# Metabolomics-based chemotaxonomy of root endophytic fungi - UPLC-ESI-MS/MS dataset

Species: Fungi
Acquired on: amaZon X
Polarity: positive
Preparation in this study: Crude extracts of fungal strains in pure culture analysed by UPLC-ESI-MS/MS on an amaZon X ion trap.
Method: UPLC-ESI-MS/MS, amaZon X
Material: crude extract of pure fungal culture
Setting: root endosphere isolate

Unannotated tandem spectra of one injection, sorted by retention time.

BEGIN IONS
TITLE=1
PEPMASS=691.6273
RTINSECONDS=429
516.090 8
558.134 11
564.008 5
645.254 6
647.292 5
663.210 100
664.253 41
665.213 6
673.097 7
674.262 7
END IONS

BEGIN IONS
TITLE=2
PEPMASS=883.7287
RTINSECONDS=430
429.034 100
591.219 48
592.189 20
629.960 16
720.616 14
737.332 15
836.175 22
865.186 15
865.467 15
865.807 19
END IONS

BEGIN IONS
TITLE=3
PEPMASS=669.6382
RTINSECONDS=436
198.960 28
374.959 46
456.003 75
510.838 35
522.003 63
524.272 31
641.210 100
642.139 88
650.377 32
651.364 25
END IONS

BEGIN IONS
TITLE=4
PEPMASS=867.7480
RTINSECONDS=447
314.917 20
412.087 53
415.009 19
452.889 18
552.085 22
821.961 18
848.398 27
849.442 100
850.461 55
851.479 28
END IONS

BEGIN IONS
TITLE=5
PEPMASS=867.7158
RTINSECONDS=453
452.960 77
495.210 68
555.147 92
643.898 55
721.428 74
823.366 69
831.421 100
849.163 80
849.511 98
851.405 68
END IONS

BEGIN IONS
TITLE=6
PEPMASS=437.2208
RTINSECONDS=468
243.834 37
275.053 15
279.083 5
302.950 100
376.834 10
377.048 7
390.959 7
407.021 5
416.991 10
419.147 11
END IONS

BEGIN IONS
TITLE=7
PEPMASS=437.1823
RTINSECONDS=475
210.926 11
302.952 100
303.767 5
304.025 10
END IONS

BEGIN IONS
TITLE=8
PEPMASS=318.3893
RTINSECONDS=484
135.053 7
163.053 4
263.960 6
265.125 12
270.085 13
271.178 3
282.112 100
283.180 15
300.110 92
301.138 42
END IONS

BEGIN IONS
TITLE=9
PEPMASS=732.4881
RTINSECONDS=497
282.116 23
290.147 34
318.139 100
322.179 34
416.179 23
498.929 29
651.147 20
709.647 27
714.179 21
716.240 55
END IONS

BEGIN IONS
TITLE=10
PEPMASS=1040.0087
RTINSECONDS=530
389.991 9
502.160 41
520.188 100
521.110 21
562.867 9
703.332 15
935.307 14
1020.644 11
1022.277 14
1023.148 12
END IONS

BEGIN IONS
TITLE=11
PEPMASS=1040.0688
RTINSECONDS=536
502.080 30
502.223 8
503.149 18
520.192 100
521.160 27
545.139 7
623.303 10
624.129 10
625.381 9
1020.453 6
END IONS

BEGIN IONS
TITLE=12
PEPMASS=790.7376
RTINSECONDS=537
318.086 19
479.011 16
736.506 69
737.437 25
754.552 59
755.462 30
771.570 22
772.491 100
772.663 17
773.521 19
END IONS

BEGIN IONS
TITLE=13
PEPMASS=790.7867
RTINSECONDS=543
300.209 51
318.031 17
736.552 50
754.515 100
755.538 53
771.560 32
772.433 98
772.590 26
773.524 48
774.436 22
END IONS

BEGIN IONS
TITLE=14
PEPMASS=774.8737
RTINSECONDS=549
300.106 16
582.338 28
600.324 12
720.500 42
721.542 22
738.493 100
739.492 31
756.511 40
757.506 17
758.533 12
END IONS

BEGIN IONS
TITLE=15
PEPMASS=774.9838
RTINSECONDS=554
318.032 56
479.094 42
481.043 47
721.445 24
738.484 54
739.653 23
755.414 22
756.510 100
757.520 47
758.393 39
END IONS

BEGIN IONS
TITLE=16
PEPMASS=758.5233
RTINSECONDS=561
285.928 35
300.079 59
677.445 48
720.597 81
738.534 56
739.508 90
740.364 100
740.558 58
741.498 34
742.548 59
END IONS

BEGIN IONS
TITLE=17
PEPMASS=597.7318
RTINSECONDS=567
168.941 100
305.022 32
335.865 17
351.957 13
381.147 20
451.022 33
514.959 21
517.021 17
536.023 42
549.272 16
END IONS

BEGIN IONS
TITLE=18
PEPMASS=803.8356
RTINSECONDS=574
360.875 36
361.057 100
375.803 24
766.407 38
784.414 43
785.273 26
785.520 49
786.356 46
787.285 50
787.578 34
END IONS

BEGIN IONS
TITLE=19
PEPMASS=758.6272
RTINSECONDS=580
445.056 30
463.030 75
466.243 24
722.639 31
739.429 71
739.612 45
740.590 100
741.486 62
742.326 36
756.633 34
END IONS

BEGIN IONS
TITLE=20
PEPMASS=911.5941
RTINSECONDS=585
447.063 11
448.101 7
449.104 54
450.060 11
465.094 10
466.023 8
467.118 100
468.130 23
892.533 6
894.390 7
END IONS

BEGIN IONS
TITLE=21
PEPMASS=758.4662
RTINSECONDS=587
283.834 12
300.150 31
383.147 12
722.513 17
723.303 17
738.574 17
739.364 15
739.928 16
740.522 100
741.639 33
END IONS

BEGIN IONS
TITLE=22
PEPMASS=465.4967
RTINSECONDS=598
212.804 12
294.053 19
321.928 18
324.928 8
339.022 41
384.210 15
446.084 20
447.072 100
447.836 20
449.114 9
END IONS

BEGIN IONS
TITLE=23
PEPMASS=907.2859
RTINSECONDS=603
447.044 6
463.092 85
464.113 23
465.098 100
466.101 29
467.207 7
481.069 9
625.255 6
888.569 8
889.474 9
END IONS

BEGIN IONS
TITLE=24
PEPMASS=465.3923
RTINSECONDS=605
212.960 13
264.804 14
281.928 19
324.861 3
396.022 5
426.928 28
437.041 16
447.081 100
448.896 19
449.123 35
END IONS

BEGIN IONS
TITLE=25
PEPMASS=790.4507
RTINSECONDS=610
300.074 22
532.161 12
580.250 20
598.261 20
737.485 15
754.391 40
755.540 26
770.567 12
772.592 100
773.493 38
END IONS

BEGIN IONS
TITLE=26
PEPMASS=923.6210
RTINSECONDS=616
449.157 9
463.134 11
465.085 43
466.098 11
467.099 18
479.125 100
480.139 34
481.067 69
482.095 12
497.117 9
END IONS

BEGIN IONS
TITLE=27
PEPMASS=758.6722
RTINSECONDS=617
478.190 19
481.268 27
512.300 81
721.242 28
722.416 51
724.645 33
725.565 27
739.523 81
740.457 100
741.479 28
END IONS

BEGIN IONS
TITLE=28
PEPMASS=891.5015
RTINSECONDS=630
444.994 8
447.082 100
448.084 32
449.094 66
450.095 20
465.127 23
466.068 12
467.105 40
468.140 9
872.482 9
END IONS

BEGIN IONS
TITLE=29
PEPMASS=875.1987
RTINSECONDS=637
433.065 5
447.119 25
448.135 7
449.105 100
450.055 20
465.038 6
466.100 4
794.355 4
856.528 4
858.601 4
END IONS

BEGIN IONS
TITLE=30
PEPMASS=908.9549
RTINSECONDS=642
449.133 26
451.061 10
463.068 29
464.053 14
465.137 100
466.121 25
467.080 54
481.136 37
483.087 17
889.427 11
END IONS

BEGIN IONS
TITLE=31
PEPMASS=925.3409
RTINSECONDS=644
463.096 19
464.128 9
465.122 93
466.117 25
467.129 100
468.139 16
479.092 13
481.121 35
482.103 12
483.141 43
END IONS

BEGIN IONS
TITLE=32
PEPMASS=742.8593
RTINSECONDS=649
232.974 14
261.013 15
425.107 50
480.284 100
481.353 38
498.146 15
516.197 70
517.228 17
706.547 21
724.577 23
END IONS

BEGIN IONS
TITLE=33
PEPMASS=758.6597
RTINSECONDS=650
263.011 13
300.193 14
480.264 17
502.158 13
722.455 13
723.507 11
739.397 21
740.519 100
741.468 61
742.631 17
END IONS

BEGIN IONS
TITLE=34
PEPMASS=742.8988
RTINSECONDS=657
425.092 55
480.238 91
481.276 42
481.434 40
482.467 32
516.144 42
723.383 33
724.541 100
725.441 69
726.530 53
END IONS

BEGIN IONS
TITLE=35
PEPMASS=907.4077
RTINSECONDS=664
447.125 19
449.087 53
450.020 11
451.158 10
463.052 28
464.118 16
465.118 100
466.058 9
481.148 31
889.421 12
END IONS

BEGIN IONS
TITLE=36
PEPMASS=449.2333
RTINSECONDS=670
239.866 15
266.991 16
280.966 73
295.035 100
296.019 34
297.075 13
321.053 13
324.001 18
362.991 21
434.053 11
END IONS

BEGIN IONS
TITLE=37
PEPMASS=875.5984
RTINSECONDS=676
447.135 12
448.173 3
449.090 100
450.078 21
END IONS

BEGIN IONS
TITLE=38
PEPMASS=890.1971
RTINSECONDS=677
449.115 13
463.126 46
464.098 15
709.617 32
710.572 13
727.591 26
728.599 10
871.694 100
872.644 50
873.624 15
END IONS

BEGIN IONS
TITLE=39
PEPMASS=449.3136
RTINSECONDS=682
255.053 42
298.053 13
307.021 25
320.053 35
320.990 40
387.178 77
421.147 50
431.180 41
432.053 40
446.897 100
END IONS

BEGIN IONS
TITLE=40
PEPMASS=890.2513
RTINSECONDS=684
445.052 19
447.087 23
449.132 84
450.111 13
462.020 15
463.110 100
464.074 39
465.078 35
871.593 47
872.693 28
END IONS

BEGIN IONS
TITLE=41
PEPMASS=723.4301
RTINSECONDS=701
313.133 100
314.102 13
637.478 2
703.396 4
704.487 2
705.451 6
706.444 14
707.411 2
721.494 3
END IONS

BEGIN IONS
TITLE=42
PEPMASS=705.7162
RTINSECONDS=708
313.084 53
313.216 14
314.254 9
348.108 8
406.116 100
407.029 11
449.011 11
539.258 11
686.335 19
688.502 11
END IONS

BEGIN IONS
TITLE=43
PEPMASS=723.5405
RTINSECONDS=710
313.084 100
314.004 20
397.083 31
421.098 18
468.146 17
704.458 57
705.418 33
706.462 55
707.563 32
721.533 56
END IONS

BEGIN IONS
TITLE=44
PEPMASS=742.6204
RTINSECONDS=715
331.107 17
433.046 15
468.177 13
487.272 14
706.594 27
707.592 18
723.455 20
724.526 100
725.562 57
726.529 15
END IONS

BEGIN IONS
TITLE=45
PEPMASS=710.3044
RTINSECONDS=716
452.125 86
454.224 66
663.340 36
664.375 27
690.422 37
690.667 39
691.446 100
692.490 70
693.313 49
708.503 61
END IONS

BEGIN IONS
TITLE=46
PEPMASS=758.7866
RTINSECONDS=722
300.075 15
346.076 24
502.158 53
503.141 23
722.451 17
724.458 15
739.503 14
740.575 100
741.591 54
742.426 22
END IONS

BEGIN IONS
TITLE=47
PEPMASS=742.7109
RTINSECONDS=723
282.050 8
433.166 10
468.190 19
486.157 15
706.512 20
708.458 9
723.609 17
724.565 100
725.537 37
726.675 24
END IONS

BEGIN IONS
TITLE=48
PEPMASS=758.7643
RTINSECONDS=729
283.025 29
328.128 17
345.092 20
722.500 30
724.615 29
727.541 19
739.461 57
740.530 100
741.520 69
742.534 34
END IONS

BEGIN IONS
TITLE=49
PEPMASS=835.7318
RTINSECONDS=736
308.966 20
428.968 22
440.076 37
565.212 21
801.580 23
802.472 24
816.614 51
817.572 100
818.542 69
819.500 49
END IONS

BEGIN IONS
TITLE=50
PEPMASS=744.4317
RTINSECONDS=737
331.117 15
433.058 17
582.330 18
706.562 100
707.566 59
708.559 19
724.522 82
725.533 52
726.551 34
727.547 19
END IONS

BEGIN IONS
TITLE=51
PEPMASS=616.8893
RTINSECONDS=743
300.111 10
301.058 100
301.196 20
302.101 28
360.158 42
513.273 16
570.015 8
581.556 10
598.444 74
599.366 32
END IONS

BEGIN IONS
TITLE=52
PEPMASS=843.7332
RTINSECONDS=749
416.874 16
417.139 15
432.069 13
433.101 100
586.346 18
587.320 15
742.272 17
798.443 15
825.523 22
826.647 27
END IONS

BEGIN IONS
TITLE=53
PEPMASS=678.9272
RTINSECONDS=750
282.057 9
296.077 33
296.982 9
499.269 10
538.322 100
539.330 51
540.333 14
552.310 12
553.327 54
554.423 14
END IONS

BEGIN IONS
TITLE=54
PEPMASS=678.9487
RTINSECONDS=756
282.083 16
296.053 10
499.251 26
522.283 24
538.298 98
539.294 37
552.296 11
553.302 100
554.328 43
659.532 13
END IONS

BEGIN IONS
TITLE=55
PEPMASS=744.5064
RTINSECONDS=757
300.188 24
433.070 24
486.226 47
488.179 42
489.247 33
724.489 100
725.561 44
726.451 54
726.672 25
727.480 35
END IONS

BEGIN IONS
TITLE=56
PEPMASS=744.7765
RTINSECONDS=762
282.142 23
335.162 21
433.077 23
463.106 34
488.181 35
489.096 32
725.496 85
726.552 100
727.399 60
728.358 22
END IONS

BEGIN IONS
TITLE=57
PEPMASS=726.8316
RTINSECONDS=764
282.152 13
300.143 33
470.096 24
471.182 11
601.509 12
692.571 16
707.434 18
708.509 59
709.538 38
710.598 100
END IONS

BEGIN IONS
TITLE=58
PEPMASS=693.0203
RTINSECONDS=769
310.081 29
311.097 9
392.158 9
513.277 21
552.338 96
553.358 43
567.358 100
568.399 38
674.548 60
675.532 20
END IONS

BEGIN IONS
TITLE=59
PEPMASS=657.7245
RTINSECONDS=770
313.014 33
375.154 59
415.060 44
418.046 15
612.335 28
639.243 100
639.522 63
640.159 26
640.396 60
641.373 17
END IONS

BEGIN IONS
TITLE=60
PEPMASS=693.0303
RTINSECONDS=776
310.075 16
435.044 18
513.313 25
552.306 100
553.408 55
567.305 98
568.359 49
569.388 18
674.586 73
675.605 31
END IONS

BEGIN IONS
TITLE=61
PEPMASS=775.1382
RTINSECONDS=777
381.062 70
382.141 19
433.160 17
494.302 20
687.337 17
741.573 17
755.462 98
756.595 40
757.467 20
758.564 100
END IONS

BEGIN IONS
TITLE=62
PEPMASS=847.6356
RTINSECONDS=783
402.932 24
488.067 49
545.334 18
569.242 20
760.649 100
761.484 55
761.713 30
762.570 36
828.718 21
830.710 33
END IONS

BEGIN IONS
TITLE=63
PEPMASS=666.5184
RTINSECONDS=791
283.158 100
284.108 15
309.113 84
310.109 15
353.012 9
409.005 18
515.084 7
525.273 7
582.714 7
585.167 11
END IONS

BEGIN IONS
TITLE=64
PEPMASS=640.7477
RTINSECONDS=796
283.137 100
284.030 13
311.058 10
330.678 12
335.147 11
360.991 9
384.331 9
538.428 9
558.303 8
614.522 11
END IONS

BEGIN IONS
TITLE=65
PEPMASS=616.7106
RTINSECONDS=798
224.129 5
265.992 5
278.144 4
282.141 14
300.160 35
309.187 4
356.151 5
360.150 100
361.147 23
598.519 30
END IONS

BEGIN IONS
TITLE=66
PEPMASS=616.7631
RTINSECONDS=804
265.201 15
282.087 14
300.286 26
309.150 100
310.178 18
333.115 15
360.129 44
414.991 16
464.147 14
479.428 15
END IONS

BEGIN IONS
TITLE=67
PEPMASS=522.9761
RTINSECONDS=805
261.063 6
268.144 11
270.215 79
271.163 21
283.242 7
298.183 100
299.262 36
300.241 12
503.318 9
504.335 4
END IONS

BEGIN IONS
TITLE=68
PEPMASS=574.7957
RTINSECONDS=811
259.117 21
276.077 21
277.089 13
280.186 27
375.994 9
538.389 55
539.319 16
539.543 10
556.373 100
557.360 57
END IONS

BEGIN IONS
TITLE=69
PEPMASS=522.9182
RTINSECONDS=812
180.897 15
262.115 13
270.184 100
271.244 19
296.297 34
298.172 86
299.212 19
503.408 13
506.178 14
507.056 17
END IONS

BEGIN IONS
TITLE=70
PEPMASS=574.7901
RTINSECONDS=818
259.087 35
280.114 20
294.085 9
394.123 13
538.347 77
539.470 12
555.272 12
556.402 100
557.354 35
558.382 10
END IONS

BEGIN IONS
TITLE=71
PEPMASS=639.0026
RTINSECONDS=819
283.092 77
311.164 100
312.026 29
330.991 32
362.897 24
382.244 20
560.365 23
579.454 21
604.428 20
619.651 33
END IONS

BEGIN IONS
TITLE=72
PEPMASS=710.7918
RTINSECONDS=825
265.090 10
282.153 19
300.081 84
301.123 11
454.165 100
455.218 23
664.350 20
692.595 35
693.550 17
694.609 14
END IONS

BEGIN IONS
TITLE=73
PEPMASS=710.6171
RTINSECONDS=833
300.155 55
311.130 20
324.053 20
393.134 21
454.294 50
455.135 63
641.418 100
664.398 71
665.436 30
667.456 26
END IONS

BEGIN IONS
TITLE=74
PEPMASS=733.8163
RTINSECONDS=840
440.173 40
478.111 15
588.489 11
591.397 15
689.546 10
690.321 10
696.459 12
697.392 12
716.527 100
717.508 59
END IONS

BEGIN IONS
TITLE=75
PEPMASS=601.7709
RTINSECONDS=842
282.143 11
317.077 13
324.116 11
339.178 10
519.311 12
529.220 13
564.402 14
582.474 100
583.492 55
584.591 12
END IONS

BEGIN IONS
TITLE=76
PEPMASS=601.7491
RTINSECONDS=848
265.087 42
319.130 39
326.803 14
357.150 17
463.116 30
543.148 15
546.210 27
582.366 100
583.453 24
584.440 67
END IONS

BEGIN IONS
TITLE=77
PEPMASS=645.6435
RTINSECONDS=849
327.057 51
377.209 42
422.995 44
476.084 61
582.272 50
613.412 68
614.441 42
627.251 100
628.474 38
629.585 39
END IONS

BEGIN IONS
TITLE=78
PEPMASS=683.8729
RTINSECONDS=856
347.038 84
348.072 29
403.013 17
426.160 17
615.399 100
616.381 22
655.482 16
656.311 14
665.666 11
666.329 15
END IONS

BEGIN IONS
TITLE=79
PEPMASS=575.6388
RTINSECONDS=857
247.115 57
263.021 100
319.304 44
330.991 45
335.928 85
383.178 54
450.055 42
497.022 74
548.648 51
558.543 60
END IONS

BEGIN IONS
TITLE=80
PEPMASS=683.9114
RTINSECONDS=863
270.929 65
273.053 64
330.985 47
346.939 100
615.372 84
615.673 44
616.391 86
640.221 89
665.366 75
667.674 85
END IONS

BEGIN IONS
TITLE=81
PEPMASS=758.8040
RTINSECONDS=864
332.979 38
480.177 99
496.202 57
498.235 52
575.338 62
587.322 36
671.266 41
673.469 37
739.450 47
741.504 100
END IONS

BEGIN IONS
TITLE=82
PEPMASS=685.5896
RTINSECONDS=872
282.150 19
314.084 15
348.979 27
349.134 15
383.168 14
428.151 100
429.138 21
515.249 27
539.397 15
666.425 14
END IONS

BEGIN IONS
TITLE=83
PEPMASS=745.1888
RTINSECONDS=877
533.303 8
574.312 5
607.315 16
609.177 4
663.375 63
664.364 100
665.309 23
665.571 4
666.149 4
700.375 4
END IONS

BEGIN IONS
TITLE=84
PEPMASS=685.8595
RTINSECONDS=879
251.085 29
300.116 36
426.272 60
428.257 100
429.144 52
483.491 40
515.238 84
666.354 36
670.335 24
683.389 53
END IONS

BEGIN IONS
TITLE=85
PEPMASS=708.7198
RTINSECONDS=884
551.269 3
552.242 3
607.337 25
608.315 16
609.311 3
663.384 100
663.700 5
664.278 39
665.281 2
END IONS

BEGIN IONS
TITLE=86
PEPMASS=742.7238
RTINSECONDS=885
607.288 12
608.302 8
663.352 100
664.310 17
END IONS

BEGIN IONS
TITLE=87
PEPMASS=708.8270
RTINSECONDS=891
428.030 3
428.191 2
551.208 2
552.166 3
607.333 23
608.264 20
641.443 4
663.379 100
664.347 42
665.323 7
END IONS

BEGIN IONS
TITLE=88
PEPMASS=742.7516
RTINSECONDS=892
607.329 10
608.296 9
663.369 100
664.336 34
665.321 2
END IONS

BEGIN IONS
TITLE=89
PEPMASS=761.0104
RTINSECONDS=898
235.998 7
436.202 2
480.187 100
481.185 29
482.190 6
498.222 39
499.162 8
499.330 2
500.147 3
END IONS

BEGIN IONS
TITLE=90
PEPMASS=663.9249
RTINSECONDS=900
367.243 10
394.106 7
495.085 15
496.098 12
497.211 11
551.181 54
552.173 25
607.272 100
608.023 9
608.309 33
END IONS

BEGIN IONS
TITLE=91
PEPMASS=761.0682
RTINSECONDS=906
236.017 5
436.239 4
480.186 100
480.894 6
481.167 27
482.271 9
498.208 41
499.178 11
677.384 3
741.605 3
END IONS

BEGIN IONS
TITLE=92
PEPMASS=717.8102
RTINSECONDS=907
306.974 100
308.021 18
377.001 4
433.068 58
434.046 18
538.334 3
631.391 5
698.448 13
699.463 14
700.457 12
END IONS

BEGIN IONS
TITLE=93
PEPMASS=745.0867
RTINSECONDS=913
441.085 7
463.106 10
610.428 8
657.549 100
658.359 36
659.444 15
664.396 77
685.442 9
686.429 10
728.518 10
END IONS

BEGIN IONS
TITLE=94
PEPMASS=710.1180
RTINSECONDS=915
259.129 17
276.114 62
530.361 87
531.377 21
548.367 27
607.320 21
608.286 14
663.366 100
664.335 47
665.383 19
END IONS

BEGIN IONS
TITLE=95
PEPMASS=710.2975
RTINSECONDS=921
259.138 12
276.227 20
429.088 13
530.347 40
531.324 13
532.119 13
548.348 17
663.417 100
664.317 31
708.337 14
END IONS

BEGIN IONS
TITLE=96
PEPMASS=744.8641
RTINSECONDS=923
657.466 100
658.451 44
659.480 13
661.365 8
663.376 44
664.319 53
664.906 7
665.557 7
707.447 10
742.480 7
END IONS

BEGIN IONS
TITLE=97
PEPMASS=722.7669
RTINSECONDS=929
236.014 15
435.931 9
442.143 100
443.200 42
460.180 78
461.033 11
480.119 34
480.336 25
498.295 20
640.271 11
END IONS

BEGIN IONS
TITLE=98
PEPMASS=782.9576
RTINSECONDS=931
270.084 33
517.241 28
520.271 51
521.428 35
527.274 44
693.397 42
727.240 29
755.397 46
766.480 81
781.422 100
END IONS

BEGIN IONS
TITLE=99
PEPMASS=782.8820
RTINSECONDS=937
371.053 47
373.116 47
419.990 38
501.272 59
502.201 100
696.491 56
698.992 70
710.491 40
764.312 62
765.647 56
END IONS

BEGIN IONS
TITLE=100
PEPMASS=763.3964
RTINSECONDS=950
236.004 19
480.144 47
481.137 23
482.083 26
482.267 28
498.256 17
500.201 28
681.406 18
682.366 100
683.361 17
END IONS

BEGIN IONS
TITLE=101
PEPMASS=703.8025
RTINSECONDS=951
350.022 20
409.162 19
446.205 17
493.035 19
503.085 18
569.321 57
657.516 100
658.484 62
659.534 17
685.555 18
END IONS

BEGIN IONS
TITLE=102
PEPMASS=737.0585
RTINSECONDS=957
236.034 20
456.230 100
457.212 32
458.192 4
474.225 55
475.224 16
480.203 53
481.209 16
498.219 18
499.245 4
END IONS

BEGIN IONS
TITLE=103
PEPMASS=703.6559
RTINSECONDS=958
322.899 19
408.023 15
530.210 14
657.423 100
657.572 15
658.452 58
672.473 20
685.444 22
687.678 16
701.403 19
END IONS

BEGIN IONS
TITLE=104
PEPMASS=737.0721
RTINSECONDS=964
236.014 23
456.229 100
457.208 30
458.282 3
474.225 56
475.221 14
480.151 54
481.141 15
498.188 18
499.279 5
END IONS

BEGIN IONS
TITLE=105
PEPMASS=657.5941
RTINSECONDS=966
365.053 13
374.838 17
377.081 95
378.085 13
395.185 100
396.101 54
574.363 13
638.523 31
639.430 24
641.428 17
END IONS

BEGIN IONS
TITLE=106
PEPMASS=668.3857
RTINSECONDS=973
314.959 4
443.116 3
456.182 5
570.332 4
586.319 27
587.326 100
588.310 22
589.428 6
609.382 4
651.463 3
END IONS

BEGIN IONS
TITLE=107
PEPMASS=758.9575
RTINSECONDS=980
321.022 10
489.022 10
671.415 100
672.496 94
673.445 11
679.421 10
699.443 16
712.186 9
725.419 16
757.217 38
END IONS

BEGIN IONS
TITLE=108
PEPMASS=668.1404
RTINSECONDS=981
411.147 31
456.147 31
511.778 23
537.059 40
542.147 23
585.182 42
587.274 100
587.446 24
588.271 23
597.365 27
END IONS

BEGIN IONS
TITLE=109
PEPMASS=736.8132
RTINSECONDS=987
235.991 33
456.150 100
457.140 26
474.187 47
475.225 17
480.188 36
481.151 11
498.223 17
615.369 29
616.315 20
END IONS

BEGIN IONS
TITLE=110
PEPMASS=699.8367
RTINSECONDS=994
288.979 100
289.970 10
433.065 93
434.127 45
499.178 5
667.345 5
671.520 6
681.314 7
681.580 8
682.352 7
END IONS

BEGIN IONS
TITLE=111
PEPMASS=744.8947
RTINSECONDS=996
463.014 11
607.310 10
608.317 44
613.242 15
663.389 13
664.403 100
665.342 53
725.381 8
725.560 10
727.518 16
END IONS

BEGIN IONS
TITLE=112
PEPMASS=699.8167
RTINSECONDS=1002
234.803 35
288.937 100
307.304 31
418.905 43
515.555 29
615.710 37
633.522 30
654.270 36
681.138 31
681.352 29
END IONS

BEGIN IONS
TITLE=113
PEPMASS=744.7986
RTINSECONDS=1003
603.460 11
604.366 12
608.368 20
610.928 10
622.241 10
664.353 100
665.152 9
665.395 12
710.149 12
743.242 14
END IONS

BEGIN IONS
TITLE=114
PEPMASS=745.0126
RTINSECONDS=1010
464.170 70
573.366 48
602.483 100
659.430 98
664.341 74
665.295 45
685.417 42
699.571 55
727.462 69
728.476 54
END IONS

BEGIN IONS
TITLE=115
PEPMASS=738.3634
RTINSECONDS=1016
259.155 17
276.141 35
277.064 11
456.155 35
474.284 14
480.219 17
558.434 100
559.419 26
560.470 27
576.418 26
END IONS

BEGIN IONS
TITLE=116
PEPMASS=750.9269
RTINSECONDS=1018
236.027 22
470.240 100
471.243 43
480.198 64
481.228 21
488.211 50
489.266 16
498.228 16
709.269 42
710.282 16
END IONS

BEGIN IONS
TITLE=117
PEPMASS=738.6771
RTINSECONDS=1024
259.106 13
276.105 27
277.111 11
396.235 9
558.387 100
559.407 42
560.446 17
561.523 11
576.383 35
577.395 11
END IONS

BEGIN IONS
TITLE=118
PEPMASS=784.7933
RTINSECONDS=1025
377.087 48
378.059 41
477.116 40
503.553 41
504.175 65
519.241 39
522.082 44
779.495 78
780.551 100
782.483 42
END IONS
